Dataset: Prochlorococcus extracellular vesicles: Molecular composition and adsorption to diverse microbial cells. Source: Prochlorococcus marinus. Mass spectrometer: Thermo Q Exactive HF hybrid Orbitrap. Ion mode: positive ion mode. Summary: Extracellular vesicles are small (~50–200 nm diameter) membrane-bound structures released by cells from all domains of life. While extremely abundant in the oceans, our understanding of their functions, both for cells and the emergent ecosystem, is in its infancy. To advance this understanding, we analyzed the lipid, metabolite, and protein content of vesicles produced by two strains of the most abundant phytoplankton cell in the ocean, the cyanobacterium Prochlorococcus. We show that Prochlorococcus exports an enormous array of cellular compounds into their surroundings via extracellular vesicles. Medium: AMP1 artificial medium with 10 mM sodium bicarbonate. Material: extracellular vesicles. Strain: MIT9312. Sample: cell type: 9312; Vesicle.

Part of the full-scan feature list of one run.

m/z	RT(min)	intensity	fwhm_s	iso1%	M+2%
176.071	16.35	3.9e4	29	-	-
556.812	16.37	3.1e5	158	-	-
535.832	16.37	2.0e5	137	-	-
654.784	16.37	1.4e5	126	-	-
452.844	16.37	1.2e5	175	-	-
519.836	16.38	5.4e4	116	-	-
105.074	16.46	4.0e4	10	-	-
164.093	16.48	8.0e4	126	-	-
165.071	16.49	4.5e5	162	-	-
113.060	16.49	4.1e4	37	-	-
103.132	16.49	4.0e4	40	-	-
423.929	16.49	3.9e4	58	-	-
478.882	16.51	2.3e5	205	-	-
550.807	16.51	1.7e5	139	-	-
94.548	16.51	8.8e4	145	-	-
754.754	16.52	8.7e4	59	-	-
165.077	16.52	5.4e4	7	-	-
155.129	16.54	4.0e4	11	-	-
695.804	16.55	7.1e4	98	-	-
124.076	16.55	4.1e4	38	-	-
261.014	16.57	8.4e4	165	-	-
236.995	16.57	8.1e4	182	-	-
872.706	16.57	6.9e4	100	-	-
711.781	16.57	5.5e4	92	-	-
493.858	16.58	2.3e5	149	-	-
746.764	16.58	5.5e4	128	-	-
866.711	16.58	5.1e4	77	-	-
180.159	16.58	4.8e4	158	-	-
768.734	16.60	7.6e4	87	-	-
187.098	16.62	4.2e4	53	-	-
271.283	16.62	4.1e4	14	-	-
162.103	16.63	4.1e4	23	-	-
670.765	16.65	6.4e4	94	-	-
536.829	16.66	2.1e5	201	-	-
557.813	16.66	8.9e4	117	-	-
195.088	16.66	4.1e4	134	-	-
495.856	16.66	3.9e4	51	-	-
165.077	16.68	5.9e4	6	-	-
105.074	16.68	4.1e4	12	-	-
242.223	16.69	3.9e4	37	-	-
479.878	16.74	2.3e5	220	-	-
752.753	16.74	1.6e5	103	-	-
208.133	16.74	4.3e4	34	-	-
421.931	16.79	2.3e5	230	-	-
676.769	16.79	1.0e5	141	-	-
422.927	16.80	2.1e5	249	-	-
309.041	16.80	1.8e5	41	-	-
558.811	16.80	9.6e4	132	-	-
656.777	16.80	6.3e4	51	-	-
692.743	16.80	4.6e4	36	-	-
132.077	16.80	4.0e4	14	-	-
449.148	16.82	8.3e4	35	-	-
474.824	16.82	4.3e4	26	-	-
655.780	16.84	5.8e4	82	-	-
176.071	16.84	4.0e4	30	-	-
874.702	16.85	4.4e4	40	-	-
774.732	16.90	1.2e5	99	49	66
578.794	16.90	7.1e4	86	-	-
613.804	16.90	6.8e4	73	-	-
812.686	16.90	4.3e4	55	-	-
152.118	16.90	4.1e4	18	-	-
439.883	16.90	3.9e4	7	-	-
499.863	16.91	2.9e5	161	-	-
572.789	16.91	9.6e4	108	-	-
423.929	16.91	4.4e4	15	-	-
894.682	16.91	4.2e4	16	-	-
598.828	16.95	7.2e4	35	-	-
790.709	16.95	6.9e4	87	-	-
796.713	16.96	7.3e4	91	-	-
113.060	16.96	4.3e4	8	-	-
717.774	16.98	5.3e4	45	-	-
115.123	16.98	3.9e4	19	-	-
165.071	17.02	4.9e5	8	-	-
597.827	17.02	1.6e5	54	-	-
540.877	17.04	1.1e5	226	44	-
599.826	17.04	8.0e4	50	-	-
798.707	17.04	4.2e4	24	-	-
384.953	17.06	3.5e5	263	-	-
340.963	17.06	2.3e5	286	-	-
501.861	17.06	9.0e4	108	-	-
678.761	17.06	4.4e4	34	-	-
506.899	17.06	4.2e4	19	-	-
619.809	17.07	8.9e4	27	-	-
115.061	17.07	5.4e4	7	-	-
437.909	17.07	4.8e4	35	-	-
505.901	17.07	4.0e4	28	-	-
542.875	17.09	5.5e4	41	-	-
189.114	17.09	4.2e4	11	-	-
207.018	17.10	5.2e4	35	-	-
193.002	17.10	4.3e4	32	-	-
621.806	17.10	4.1e4	33	-	-
341.964	17.12	6.7e4	248	-	-
635.786	17.12	4.3e4	21	-	-
139.050	17.15	3.9e4	20	-	-
127.098	17.17	5.1e5	50	-	-
193.057	17.17	9.9e4	330	-	-
144.081	17.17	4.2e4	17	-	-
538.164	17.17	3.9e4	16	-	-
143.120	17.18	4.4e4	36	-	-
192.138	17.20	4.2e4	10	-	-
142.123	17.21	5.0e4	24	-	-
359.139	17.21	4.9e4	26	-	-
163.123	17.21	4.5e4	63	-	-
115.059	17.23	6.5e4	121	-	-
210.072	17.23	4.9e4	57	-	-
245.186	17.23	4.4e4	44	-	-
183.073	17.24	7.3e4	174	-	-
184.075	17.26	1.1e5	383	-	-
318.112	17.26	1.0e5	41	-	-
176.071	17.26	4.0e4	10	-	-
469.925	17.26	3.9e4	25	-	-
177.077	17.28	4.3e4	55	-	-
179.054	17.29	4.1e5	450	-	-
171.149	17.29	3.5e5	781	-	-
225.021	17.29	2.6e5	193	-	-
167.013	17.29	2.3e5	391	-	-
153.033	17.29	1.5e5	287	-	-
194.060	17.29	1.5e5	433	-	-
386.951	17.29	1.1e5	244	-	-
158.027	17.29	5.0e4	24	-	-
313.143	17.29	4.7e4	39	-	-
205.109	17.29	4.6e4	26	-	-
113.046	17.29	4.3e4	58	-	-
324.963	17.31	4.7e4	57	-	-
147.088	17.32	1.2e5	37	-	-
138.027	17.34	9.6e4	255	-	-
181.052	17.34	4.9e4	159	-	-
167.061	17.34	4.9e4	113	-	-
240.022	17.35	7.1e4	73	-	-
113.083	17.37	6.9e4	95	-	-
635.785	17.37	4.2e4	32	-	-
107.061	17.37	4.0e4	33	-	-
111.075	17.39	8.6e4	406	-	-
121.076	17.39	8.0e4	110	-	-
195.032	17.39	6.7e4	248	-	-
140.021	17.40	2.4e5	398	-	-
193.063	17.40	1.0e5	287	-	-
164.093	17.40	7.7e4	8	-	-
189.062	17.40	7.4e4	239	-	-
271.008	17.40	5.0e4	75	-	-
578.835	17.40	4.1e4	27	-	-
152.039	17.42	4.6e4	137	-	-
88.076	17.43	5.8e5	782	-	-
172.153	17.43	4.2e4	31	-	-
528.354	17.46	7.3e4	237	-	-
432.947	17.46	5.9e4	92	-	-
447.949	17.46	5.9e4	137	-	-
199.181	17.48	7.0e4	556	-	-
241.953	17.48	6.7e4	114	-	-
188.093	17.48	4.8e4	42	-	-
165.064	17.50	1.7e5	65	-	-
314.003	17.50	9.3e4	130	-	-
115.060	17.50	4.6e4	8	-	-
97.992	17.51	4.0e5	408	-	-
239.022	17.51	1.6e5	112	-	-
102.034	17.51	1.1e5	180	-	-
183.029	17.53	2.5e5	151	-	-
257.933	17.53	1.7e5	12	-	-
212.986	17.53	1.0e5	143	-	-
281.946	17.53	6.1e4	77	-	-
156.113	17.53	4.8e4	83	-	-
86.084	17.53	4.0e4	8	-	-
124.044	17.54	3.9e5	424	-	-
152.036	17.54	1.3e5	286	-	-
113.060	17.54	5.0e4	56	-	-
269.011	17.56	1.4e5	162	-	-
199.006	17.56	1.3e5	155	-	-
357.981	17.56	5.8e4	137	-	-
270.012	17.56	5.1e4	98	-	-
153.102	17.56	4.7e4	221	-	-
418.903	17.56	4.4e4	13	-	-
271.283	17.56	4.2e4	71	-	-
82.014	17.57	2.7e5	444	-	-
166.071	17.57	2.7e5	424	-	-
131.118	17.57	1.3e5	232	-	-
120.102	17.57	8.9e4	393	-	-
155.982	17.57	7.8e4	130	-	-
237.987	17.57	7.5e4	79	-	-
342.004	17.57	6.9e4	99	-	-
253.965	17.57	5.0e4	45	-	-
162.103	17.57	4.6e4	120	-	-
201.039	17.59	2.2e5	176	-	-
231.983	17.59	1.1e5	72	-	-
187.098	17.59	4.7e4	162	-	-
95.025	17.59	3.9e4	19	-	-
505.901	17.61	4.4e4	53	-	-
207.073	17.61	3.9e4	53	-	-
227.018	17.62	8.0e4	142	-	-
303.953	17.62	6.3e4	126	-	-
212.165	17.62	3.9e4	9	-	-
452.395	17.64	3.5e5	6	-	-
181.170	17.64	3.3e5	4	-	-
338.342	17.64	3.1e5	13	22	-
276.196	17.64	3.1e5	4	-	-
266.223	17.64	2.3e5	4	-	-
432.239	17.64	2.1e5	6	-	-
415.212	17.64	2.1e5	8	-	-
228.196	17.64	2.0e5	4	-	-
245.201	17.64	2.0e5	6	-	-
391.285	17.64	1.6e5	12	-	-
143.082	17.64	1.2e5	473	-	-
198.009	17.64	1.1e5	136	-	-
242.223	17.64	1.0e5	4	-	-
184.030	17.64	9.3e4	63	-	-
225.196	17.64	8.7e4	6	-	-
171.088	17.64	5.0e4	10	-	-
167.154	17.64	4.4e4	82	-	-
190.050	17.64	4.1e4	18	-	-
111.092	17.65	5.5e5	8	-	-
117.066	17.65	5.5e5	4	-	-
116.082	17.65	4.5e5	43	-	-
127.087	17.65	4.1e5	523	-	-
130.098	17.65	3.8e5	4	-	-
102.067	17.65	3.5e5	493	-	-
89.072	17.65	2.8e5	32	-	-
114.103	17.65	2.6e5	4	-	-
142.098	17.65	2.6e5	18	-	-
182.032	17.65	2.5e5	180	-	-
154.098	17.65	2.5e5	477	-	-
115.087	17.65	2.3e5	38	-	-
109.076	17.65	2.1e5	509	-	-
131.082	17.65	1.8e5	5	-	-
145.097	17.65	1.7e5	117	-	-
157.109	17.65	1.5e5	4	-	-
155.093	17.65	1.4e5	15	-	-
150.103	17.65	1.4e5	568	-	-
168.113	17.65	1.3e5	495	-	-
169.109	17.65	1.2e5	6	-	-
129.102	17.65	1.2e5	4	-	-
158.093	17.65	1.2e5	34	-	-
144.113	17.65	1.2e5	3	-	-
117.103	17.65	1.1e5	6	-	-
156.113	17.65	1.1e5	5	-	-
153.114	17.65	1.1e5	7	-	-
146.093	17.65	1.1e5	4	-	-
181.109	17.65	1.1e5	40	-	-
101.108	17.65	1.0e5	84	-	-
113.108	17.65	9.3e4	9	-	-
184.108	17.65	9.1e4	7	-	-
89.035	17.65	7.8e4	5	-	-
165.114	17.65	7.4e4	767	-	-
157.097	17.65	6.3e4	443	-	-
197.104	17.65	5.6e4	25	-	-
169.097	17.65	5.4e4	263	-	-
132.077	17.65	4.9e4	11	-	-
118.062	17.65	4.8e4	30	-	-
152.118	17.65	4.6e4	25	-	-
578.835	17.65	4.1e4	58	-	-
183.088	17.65	4.0e4	7	-	-
200.042	17.67	1.9e5	149	-	-
184.037	17.67	9.0e4	339	-	-
198.185	17.67	6.9e4	474	-	-
102.075	17.67	5.2e4	143	-	-
241.155	17.67	3.9e4	62	-	-
206.078	17.68	9.6e4	437	-	-
320.965	17.68	8.8e4	149	-	-
142.120	17.68	5.6e4	14	-	-
278.972	17.68	5.4e4	151	-	-
181.041	17.68	4.7e4	181	-	-
142.123	17.68	4.2e4	68	-	-
195.974	17.70	4.7e4	94	-	-
83.015	17.70	4.6e4	136	-	-
126.042	17.78	7.0e4	210	-	-
243.207	17.80	3.1e5	13	19	-
223.955	17.80	1.6e5	129	-	-
226.180	17.80	1.1e5	41	-	-
229.191	17.80	1.0e5	91	-	-
314.997	17.80	8.0e4	149	-	-
141.014	17.80	4.0e4	58	-	-
181.048	17.81	2.1e5	406	-	-
259.964	17.81	2.1e5	141	-	-
400.931	17.81	1.4e5	202	-	-
350.974	17.81	9.8e4	183	-	-
169.046	17.81	7.7e4	436	-	-
261.961	17.81	7.1e4	155	-	-
324.936	17.81	4.0e4	21	-	-
299.950	17.83	4.2e4	8	-	-
354.337	17.84	1.8e5	9	-	-
240.998	17.84	6.9e4	138	-	-
241.019	17.84	6.6e4	73	-	-
438.379	17.84	6.0e4	10	-	-
394.353	17.84	5.8e4	7	-	-
179.010	17.84	4.2e4	86	-	-
272.295	17.84	4.0e4	7	-	-
587.453	17.84	3.9e4	27	-	-
454.929	17.86	4.6e4	59	-	-
364.943	17.86	4.0e4	15	-	-
95.025	17.86	3.9e4	14	-	-
276.975	17.88	3.1e5	215	-	-
262.995	17.88	1.7e5	200	-	-
223.021	17.88	4.7e4	87	-	-
469.925	17.88	4.2e4	30	-	-
261.998	17.90	1.7e5	197	-	-
464.894	17.90	5.2e4	165	-	-
506.899	17.90	4.0e4	8	-	-
143.011	17.91	1.2e5	389	-	-
124.038	17.91	6.2e4	259	-	-
177.958	17.91	4.3e4	39	-	-
140.015	17.94	4.6e4	83	-	-
298.957	17.96	5.5e4	116	-	-
143.049	17.97	2.7e5	451	-	-
363.946	17.97	4.8e4	94	-	-
468.924	17.99	8.9e4	143	-	-
125.045	17.99	7.5e4	212	-	-
237.001	17.99	5.5e4	123	-	-
207.073	17.99	4.1e4	27	-	-
419.937	18.00	7.7e4	140	-	-
406.935	18.00	7.3e4	137	-	-
362.946	18.02	1.4e5	177	-	-
221.023	18.02	1.4e5	121	-	-
277.976	18.02	4.8e4	135	-	-
415.212	18.02	4.1e4	10	-	-
165.030	18.04	4.1e4	91	-	-
438.379	18.05	7.3e4	6	-	-
245.201	18.05	3.9e4	9	-	-
100.025	18.07	5.0e4	403	-	-
313.000	18.09	2.9e5	186	-	-
304.987	18.09	1.2e5	218	-	-
284.988	18.09	5.8e4	194	-	-
166.082	18.09	5.0e4	35	-	-
100.087	18.10	3.1e5	52	-	-
128.954	18.10	1.4e5	82	-	-
105.043	18.10	1.2e5	188	-	-
364.955	18.10	7.2e4	201	-	-
280.984	18.10	6.3e4	183	-	-
258.977	18.10	5.9e4	240	-	-
490.906	18.12	7.4e4	129	-	-
385.955	18.13	1.3e5	231	-	-
328.978	18.13	4.9e4	158	-	-
222.018	18.13	4.3e4	33	-	-
142.052	18.15	2.3e5	443	-	-
349.978	18.15	9.9e4	192	-	-
526.882	18.15	7.1e4	143	-	-
403.959	18.15	6.7e4	91	-	-
244.001	18.15	6.5e4	222	-	-
209.052	18.15	4.8e4	126	-	-
132.077	18.16	3.9e4	8	-	-
112.062	18.20	8.6e4	20	-	-
166.046	18.21	1.1e5	270	-	-
160.133	18.21	3.9e4	42	-	-
177.077	18.23	3.9e4	15	-	-
158.097	18.23	3.9e4	25	-	-
429.984	18.24	4.2e4	79	-	-
384.928	18.28	6.0e4	123	-	-
147.113	18.29	4.8e4	139	-	-
210.072	18.31	4.2e4	48	-	-
212.165	18.32	6.6e4	99	-	-
242.223	18.32	4.6e4	38	-	-
107.061	18.32	4.3e4	69	-	-
108.056	18.34	2.0e5	381	-	-
143.120	18.34	3.9e4	60	-	-
344.935	18.36	8.5e4	137	-	-
236.995	18.36	3.9e4	50	-	-
84.012	18.40	4.1e4	53	-	-
484.901	18.40	4.1e4	12	-	-
115.059	18.42	5.5e4	25	-	-
122.097	18.43	3.9e4	32	-	-
360.913	18.45	1.1e5	161	-	-
244.997	18.45	8.5e4	175	-	-
158.027	18.47	4.2e4	23	-	-
562.859	18.48	7.1e4	188	-	-
223.977	18.50	3.9e4	24	-	-
175.098	18.51	1.3e5	744	-	-
364.943	18.51	4.7e4	36	-	-
621.806	18.51	4.1e4	12	-	-
172.153	18.51	4.0e4	27	-	-
225.196	18.53	4.3e4	40	-	-
186.961	18.55	5.0e4	241	-	-
610.184	18.55	4.5e4	78	-	-
154.005	18.58	4.2e4	81	-	-
165.064	18.59	1.6e5	12	-	-
584.842	18.59	4.0e4	11	-	-
165.077	18.61	6.4e4	9	-	-
88.088	18.62	4.2e4	71	-	-
169.097	18.64	5.4e4	273	-	-
142.120	18.66	5.8e4	8	-	-
173.082	18.70	7.9e4	425	-	-
139.050	18.70	4.0e4	62	-	-
303.921	18.73	1.3e5	187	-	-
163.123	18.73	4.2e4	27	-	-
153.066	18.73	4.0e4	13	-	-
484.901	18.73	4.0e4	8	-	-
348.977	18.75	3.1e5	209	-	-
476.888	18.75	6.1e4	184	-	-
113.060	18.75	4.7e4	34	-	-
442.912	18.77	1.8e5	203	31	-
356.941	18.77	1.2e5	203	-	-
458.890	18.77	8.6e4	165	-	-
541.878	18.77	5.3e4	158	-	-
363.946	18.77	4.5e4	20	-	-
588.869	18.78	3.9e4	10	-	-
171.088	18.78	3.9e4	21	-	-
342.961	18.80	6.7e4	182	-	-
394.353	18.83	5.1e4	11	-	-
438.379	18.83	4.9e4	7	-	-
420.332	18.83	4.0e4	15	-	-
504.900	18.84	8.4e4	187	-	-
175.119	18.84	6.6e4	24	-	-
483.926	18.86	4.9e4	156	-	-
140.015	18.88	4.3e4	46	-	-
